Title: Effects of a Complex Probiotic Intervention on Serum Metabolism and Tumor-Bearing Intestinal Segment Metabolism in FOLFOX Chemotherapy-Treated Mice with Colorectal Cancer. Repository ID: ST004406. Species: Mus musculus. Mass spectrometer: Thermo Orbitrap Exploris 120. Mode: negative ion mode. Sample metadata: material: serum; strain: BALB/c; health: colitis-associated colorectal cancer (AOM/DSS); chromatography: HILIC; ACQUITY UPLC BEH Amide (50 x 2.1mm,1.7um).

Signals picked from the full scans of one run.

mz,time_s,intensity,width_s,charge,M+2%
499.655,74,3.2e5,14,-,-
945.340,74,2.3e5,30,-,-
658.664,74,2.0e5,12,-,-
301.981,74,1.9e5,16,-,-
246.980,74,1.5e5,49,-,-
97.965,74,1.2e5,10,-,-
731.331,74,1.2e5,19,-,-
198.953,74,1.1e5,9,-,-
392.074,74,8.6e4,4,-,-
873.666,74,8.4e4,3,-,-
693.999,74,4.5e5,30,1,82
785.000,74,4.2e5,30,-,-
197.972,74,3.3e5,31,-,-
148.028,74,3.3e5,6,-,-
872.006,74,3.3e5,25,-,-
834.675,74,2.2e5,22,-,-
462.987,74,2.2e5,21,1,67
553.323,74,1.7e5,21,-,-
766.001,74,1.5e5,19,-,-
604.995,74,1.5e5,13,-,-
326.087,74,1.5e5,4,-,-
622.663,74,1.5e5,17,-,-
407.987,74,1.4e5,15,-,-
208.934,74,1.3e5,10,-,-
948.245,74,1.1e5,9,2,-
460.990,74,1.1e5,8,-,-
461.989,74,1.1e5,13,-,-
331.478,74,1.0e5,9,-,-
839.252,74,1.0e5,3,-,-
250.975,74,9.6e4,11,-,-
383.483,74,9.2e4,7,-,-
838.670,75,5.7e5,30,-,-
840.000,75,5.5e5,30,1,25
978.012,75,3.3e5,30,1,-
498.989,75,3.2e5,16,-,-
872.674,75,3.1e5,19,-,-
730.000,75,2.9e5,29,-,-
944.674,75,2.8e5,10,-,-
943.343,75,2.2e5,29,-,-
328.483,75,1.9e5,23,-,-
642.327,75,1.9e5,25,-,-
676.331,75,1.7e5,27,-,-
838.333,75,1.7e5,27,-,-
677.662,75,1.7e5,26,-,-
354.984,75,1.7e5,15,-,-
659.995,75,1.5e5,30,-,-
692.002,75,1.4e5,10,-,-
500.986,75,1.3e5,11,-,-
819.669,75,1.3e5,15,-,-
150.025,75,1.1e5,5,-,-
846.015,75,1.1e5,5,-,-
799.339,75,9.4e4,6,-,-
698.659,75,8.6e4,7,-,-
132.867,75,3.6e5,49,-,-
693.333,75,3.3e5,23,1,-
515.991,75,2.4e5,11,1,-
1048.017,75,2.1e5,30,-,-
330.480,75,2.1e5,13,-,-
329.481,75,2.1e5,17,-,-
516.656,75,2.0e5,27,-,-
552.657,75,1.9e5,26,-,-
834.008,75,1.9e5,29,-,-
803.999,75,1.8e5,7,-,-
839.661,75,1.6e5,21,-,-
640.330,75,1.5e5,27,-,-
303.978,75,1.5e5,18,-,-
606.991,75,1.5e5,18,-,-
657.998,75,1.5e5,24,-,-
976.681,75,1.5e5,17,-,-
1018.338,75,1.2e5,19,-,-
657.332,75,1.2e5,5,-,-
550.660,75,1.2e5,12,-,-
639.665,75,1.2e5,19,-,-
983.000,75,1.1e5,18,-,-
428.317,75,1.1e5,8,-,-
820.335,75,1.1e5,20,-,-
327.484,75,1.0e5,8,-,-
357.979,75,1.0e5,5,-,-
489.489,75,9.5e4,7,-,-
490.488,75,9.0e4,9,-,-
835.340,76,4.0e5,31,1,-
497.657,76,2.3e5,11,-,-
500.321,76,2.2e5,15,-,-
925.010,76,2.2e5,25,-,-
782.337,76,2.2e5,29,-,-
943.260,76,2.1e5,28,-,-
676.996,76,2.0e5,23,-,-
409.984,76,2.0e5,17,-,-
623.994,76,1.8e5,24,-,-
551.326,76,1.8e5,21,-,-
642.993,76,1.7e5,20,-,-
356.981,76,1.6e5,29,-,-
496.991,76,1.5e5,21,-,-
515.325,76,1.4e5,18,-,-
553.989,76,1.2e5,10,-,-
1013.009,76,1.1e5,7,-,-
587.327,76,1.1e5,14,-,-
729.334,76,1.1e5,8,-,-
481.322,76,1.1e5,5,-,-
661.326,76,1.1e5,11,-,-
624.659,76,1.1e5,15,-,-
480.655,76,1.0e5,6,-,-
445.319,76,9.7e4,5,-,-
840.328,76,9.1e4,11,-,-
408.986,76,8.6e4,5,-,-
695.330,77,5.4e5,23,1,49
784.334,77,3.0e5,30,-,-
929.005,77,1.9e5,16,-,-
157.027,77,1.5e5,5,-,-
1017.673,77,1.5e5,29,-,-
248.979,77,1.4e5,17,-,-
678.994,77,1.4e5,7,-,-
675.665,77,1.3e5,17,-,-
767.998,77,1.3e5,9,-,-
588.659,77,1.1e5,10,-,-
427.652,77,1.1e5,9,-,-
818.338,77,1.1e5,7,-,-
382.484,77,9.5e4,7,-,-
1064.014,77,9.1e4,8,-,-
918.255,77,8.6e4,8,-,-
293.053,78,1.8e5,5,-,-
837.671,78,1.6e5,17,-,-
586.661,78,1.2e5,8,-,-
641.661,78,1.8e5,29,-,-
660.660,78,1.4e5,28,-,-
606.326,78,1.4e5,17,-,-
877.755,78,9.9e4,5,-,-
621.997,78,9.6e4,14,-,-
870.010,78,8.2e4,5,-,-
292.069,79,1.7e5,6,-,-
678.328,79,1.5e5,19,-,-
514.283,79,1.1e5,8,-,-
1034.677,79,9.6e4,12,-,-
908.672,79,9.3e4,5,-,-
1011.261,80,2.2e5,21,-,-
640.996,80,1.8e5,31,-,-
323.088,80,1.4e5,4,-,-
1143.768,80,1.4e5,19,-,-
1026.014,80,1.1e5,15,-,-
1024.020,80,9.8e4,6,-,-
949.001,80,9.7e4,7,-,-
902.759,80,9.5e4,9,-,-
786.499,80,9.0e4,9,-,-
625.325,80,8.4e4,9,-,-
981.007,80,1.7e5,28,3,-
982.337,80,1.4e5,15,-,-
189.066,80,1.4e5,3,-,-
1030.351,80,1.1e5,9,-,-
1132.514,80,1.0e5,8,-,-
518.653,80,8.6e4,5,-,-
930.758,81,2.9e5,19,-,-
942.760,81,1.5e5,29,-,-
1034.010,81,1.4e5,16,-,-
1019.007,81,1.3e5,17,-,-
1049.683,81,1.3e5,17,-,-
1011.009,81,1.0e5,5,-,-
1049.514,81,9.9e4,9,-,-
1090.267,81,8.7e4,3,-,-
1080.510,82,1.8e5,27,-,-
819.004,82,1.4e5,17,-,-
889.508,82,1.3e5,18,-,-
1066.757,82,1.2e5,9,2,-
947.004,83,5.0e5,29,-,-
945.754,83,3.2e5,29,-,-
904.256,83,2.4e5,16,1,-
1053.674,83,1.6e5,29,-,-
920.502,83,1.1e5,3,-,-
229.047,83,1.2e6,11,-,-
1050.681,83,5.5e5,31,-,-
231.044,83,4.3e5,10,-,-
944.008,84,9.9e5,29,1,-
1014.680,84,4.5e5,29,-,-
941.512,84,2.4e5,27,2,-
123.949,84,2.2e5,31,-,-
932.004,84,1.3e5,7,-,-
106.922,84,1.2e5,27,-,-
623.328,84,1.1e5,22,-,-
1092.760,84,1.1e5,8,-,-
893.002,84,1.0e5,8,2,-
1090.766,84,9.9e4,10,-,-
877.256,84,9.0e4,6,-,-
945.256,85,3.1e5,29,-,-
944.258,85,2.7e5,29,-,-
1079.511,85,2.3e5,27,-,-
903.757,85,1.9e5,28,-,-
1009.762,85,1.7e5,27,-,-
1145.764,85,1.6e5,29,-,-
837.259,85,1.2e5,6,-,-
1011.510,85,1.0e5,7,-,-
1062.763,85,8.5e4,5,-,-
1034.344,85,3.2e5,30,-,-
1035.010,85,2.8e5,30,-,-
930.259,85,2.7e5,28,-,-
835.507,85,2.6e5,27,-,-
1013.347,85,2.5e5,29,-,-
125.946,85,2.3e5,31,-,-
786.331,85,1.7e5,28,-,-
213.027,85,1.1e5,15,-,-
125.994,85,1.1e5,17,-,-
643.658,85,9.8e4,5,-,-
934.253,85,9.3e4,5,-,-
978.343,85,8.7e4,4,-,-
948.003,86,2.8e5,17,-,-
1018.673,86,2.6e5,29,-,-
1037.007,86,1.4e5,29,-,-
838.251,86,1.4e5,16,1,-
313.237,86,1.3e5,5,-,-
1143.269,86,1.1e5,12,-,-
163.039,87,3.3e5,15,-,-
944.757,87,3.1e5,27,-,-
1065.263,87,2.0e5,21,-,-
230.051,87,1.0e5,6,-,-
840.583,87,8.4e5,13,-,-
837.565,87,4.6e5,13,1,-
1014.013,87,3.8e5,30,-,-
867.610,87,2.0e5,15,-,-
1010.262,87,1.9e5,27,-,-
1106.513,87,1.7e5,27,1,-
1170.769,87,1.6e5,21,-,-
1081.009,87,1.5e5,19,-,-
961.676,87,9.4e4,5,-,-
1077.015,88,2.3e5,25,-,-
915.512,88,1.9e5,25,-,-
1158.516,88,1.7e5,29,-,-
902.757,88,1.3e5,12,-,-
781.006,88,1.3e5,20,-,-
1011.008,88,1.1e5,6,-,-
865.595,88,1.1e5,7,-,-
1132.015,88,1.0e5,13,-,-
1050.014,89,6.7e5,30,1,-
1015.345,89,4.7e5,29,1,-
836.505,89,3.3e5,29,2,-
927.672,89,2.8e5,29,-,-
891.007,89,2.1e5,15,-,-
1012.014,89,2.1e5,17,1,-
946.672,89,2.1e5,28,-,-
942.677,89,1.8e5,30,-,-
697.993,89,1.7e5,29,-,-
1160.014,89,1.7e5,29,2,-
587.993,89,1.6e5,25,-,-
729.001,89,1.5e5,29,-,-
809.534,89,1.4e5,10,-,-
899.553,89,1.4e5,10,-,-
924.344,89,1.3e5,29,-,-
108.919,89,1.2e5,28,-,-
1010.010,89,1.1e5,9,-,-
1047.351,89,9.8e4,6,-,-
839.580,89,1.6e6,14,-,-
1016.011,89,5.4e5,30,1,-
979.344,89,4.8e5,30,-,-
982.672,89,3.2e5,30,-,-
783.669,89,2.9e5,29,3,-
126.987,89,2.4e5,19,-,-
1171.269,89,2.2e5,22,-,-
984.004,89,2.0e5,28,-,-
1174.265,89,1.9e5,15,-,-
1091.267,89,1.8e5,17,1,-
868.614,89,1.8e5,14,-,-
767.332,89,1.7e5,21,-,-
1144.267,89,1.5e5,25,1,-
1171.517,89,1.5e5,9,-,-
1063.267,89,1.4e5,23,2,-
1079.760,89,1.4e5,8,-,-
947.750,89,1.3e5,29,-,-
804.665,89,1.3e5,19,-,-
836.338,89,1.2e5,7,-,-
764.669,89,1.1e5,22,-,-
901.552,89,9.3e4,9,-,-
770.750,89,8.3e4,5,-,-
980.675,90,5.3e5,29,-,-
980.010,90,5.0e5,30,-,-
1104.516,90,2.3e5,19,2,-
869.622,90,1.9e5,11,1,-
659.054,90,1.6e5,37,-,-
1056.005,90,1.6e5,29,-,-
1013.756,90,1.4e5,16,-,-
1169.770,90,1.4e5,19,2,-
1064.015,90,1.4e5,7,-,-
1078.263,90,1.3e5,23,1,-
942.261,90,1.2e5,19,-,-
1090.265,90,1.2e5,9,-,-
93.511,90,1.2e5,9,-,-
1075.517,90,1.2e5,13,-,-
1119.263,90,1.1e5,9,-,-
201.052,90,1.1e5,5,-,-
906.753,90,1.1e5,17,-,-
158.033,91,1.1e6,5,-,-
140.009,91,8.3e5,5,-,-
946.505,91,6.3e5,29,-,-
837.504,91,4.5e5,29,1,-
978.678,91,4.3e5,30,-,-
931.757,91,3.4e5,28,2,-
287.089,91,2.5e5,8,-,-
1158.017,91,2.2e5,29,-,-
1031.016,91,2.1e5,29,-,-
1107.011,91,2.1e5,29,-,-
220.031,91,2.0e5,5,-,-
920.503,91,1.9e5,6,-,-
1051.511,91,1.9e5,27,-,-
1050.515,91,1.8e5,27,-,-
1185.516,91,1.8e5,20,2,-
1012.683,91,1.8e5,27,-,-
1103.517,91,1.5e5,26,-,-
182.003,91,1.3e5,13,-,-
931.507,91,1.3e5,12,-,-
873.663,91,1.2e5,18,-,-
919.558,91,1.1e5,7,-,-
977.346,91,2.8e5,21,-,-
1005.684,91,2.7e5,5,1,50
1011.759,91,2.7e5,29,-,-
1077.515,91,2.5e5,27,2,-
1171.768,91,2.3e5,28,1,-
916.509,91,2.2e5,28,2,-
1146.763,91,1.9e5,18,-,-
329.151,91,1.5e5,22,-,-
979.011,91,1.2e5,11,-,-
1030.350,91,1.0e5,7,-,-
827.582,91,1.0e5,7,-,-
1093.015,91,9.5e4,3,-,-
1156.018,91,9.2e4,5,2,-
300.038,92,9.1e5,15,-,-
943.758,92,2.8e5,28,-,-
1051.679,92,2.5e5,30,-,-
784.500,92,2.4e5,23,-,-
928.337,92,1.7e5,29,-,-
852.651,92,1.7e5,12,-,-
1183.522,92,1.6e5,23,2,-
906.253,92,1.6e5,29,-,-
1025.509,92,1.5e5,9,-,-
837.751,92,1.5e5,28,2,-
976.682,92,1.2e5,9,-,-
930.008,92,1.2e5,5,-,-
1012.509,92,9.8e4,5,-,-
587.327,92,8.8e4,6,-,-
94.183,93,4.7e5,6,-,-
931.257,93,3.3e5,21,1,-
797.645,93,2.9e5,5,1,-
892.004,93,1.9e5,28,-,-
1159.016,93,1.7e5,29,-,-
800.670,93,2.3e5,30,-,-
1172.267,93,2.1e5,29,-,-
876.667,93,1.8e5,27,-,-
1050.346,93,1.7e5,29,-,-
979.676,93,1.6e5,29,-,-
1131.516,93,1.5e5,9,-,-
861.658,93,1.4e5,12,-,-
782.504,93,1.4e5,26,-,-
924.573,93,1.1e5,4,-,-
339.208,93,1.0e5,9,-,-
1065.511,93,9.5e4,5,-,-
903.588,94,1.9e5,12,-,-
1009.265,94,1.4e5,26,-,-
767.996,94,1.3e5,7,-,-
305.053,95,5.5e5,6,-,-
94.183,95,5.0e5,5,-,-
905.600,95,4.2e5,11,1,77
921.572,95,2.6e5,11,1,75
94.294,95,2.5e5,10,-,-
1104.015,95,2.2e5,29,-,-
929.261,95,2.1e5,27,-,-
831.612,95,2.0e5,10,1,-
307.050,95,1.7e5,5,-,-
819.003,95,1.5e5,6,-,-
795.636,95,1.5e5,9,-,-
839.254,95,1.3e5,9,-,-
1091.764,95,1.3e5,26,-,-
833.627,95,1.6e6,10,1,48
1079.012,95,2.7e5,21,-,-
93.959,95,2.2e5,10,-,-
167.033,95,2.1e5,5,-,-
729.500,95,1.9e5,28,-,-
890.007,95,1.8e5,27,2,-
137.024,95,1.8e5,13,-,-
1159.515,95,1.6e5,25,-,-
94.405,95,1.2e5,8,-,-
94.070,95,1.2e5,7,-,-
815.580,96,2.5e5,11,-,-
903.259,96,1.6e5,27,-,-
869.672,96,1.1e5,5,-,-
732.995,96,1.1e5,5,-,-
1132.013,96,1.1e5,5,-,-
642.993,96,1.0e5,5,-,-
739.550,97,1.5e6,7,1,-
917.507,97,2.7e5,29,-,-
785.499,97,1.7e5,26,-,-
941.013,97,1.4e5,29,-,-
836.750,97,1.3e5,5,2,-
928.761,97,1.3e5,25,-,-
730.666,97,1.1e5,8,-,-
983.003,97,1.1e5,7,3,-
319.239,97,1.8e5,21,-,-
893.001,97,1.2e5,5,-,-
1143.766,98,1.0e5,5,-,-
1092.265,98,1.0e5,4,2,-
945.506,99,8.3e5,29,-,-
317.224,99,2.2e5,23,-,-
1066.759,99,1.3e5,6,-,-
624.659,99,1.1e5,5,-,-
944.508,99,8.0e5,29,-,-
943.010,99,6.5e5,29,-,-
